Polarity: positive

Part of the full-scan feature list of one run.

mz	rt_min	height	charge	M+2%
111.520	10.19	1.9e1	-	-
243.886	10.21	1.5e1	-	-
101.008	10.21	8.0e0	-	-
730.297	10.23	5.2e1	-	-
694.407	10.23	5.0e1	1	-
130.969	10.23	3.9e1	-	-
360.312	10.23	2.6e1	-	-
241.891	10.24	2.3e1	-	-
261.229	10.24	2.3e1	-	-
368.152	10.24	1.8e1	-	-
112.964	10.24	1.7e1	-	-
144.986	10.24	1.0e1	-	-
366.155	10.25	2.8e1	-	-
135.121	10.25	1.1e1	-	-
659.377	10.26	3.6e1	-	-
367.647	10.26	1.5e1	-	-
130.011	10.26	1.2e1	-	-
145.927	10.26	1.1e1	-	-
113.015	10.27	1.5e1	-	-
186.961	10.27	5.3e1	-	-
201.008	10.27	1.6e1	-	-
182.981	10.28	2.4e1	-	-
335.261	10.28	1.7e1	-	-
137.978	10.28	1.1e1	-	-
360.320	10.29	1.6e1	-	-
731.305	10.30	2.0e1	-	-
282.918	10.30	7.1e0	-	-
111.986	10.31	1.8e1	-	-
184.985	10.32	2.5e1	-	-
112.959	10.32	1.4e1	-	-
153.984	10.32	9.1e0	-	-
117.967	10.33	1.1e1	-	-
285.121	10.33	7.1e0	-	-
335.270	10.34	1.8e1	-	-
158.007	10.34	1.2e1	-	-
114.015	10.34	7.1e0	-	-
476.282	10.35	5.2e1	1	-
730.282	10.36	3.5e1	-	-
145.930	10.36	1.0e1	-	-
346.299	10.38	2.1e1	-	-
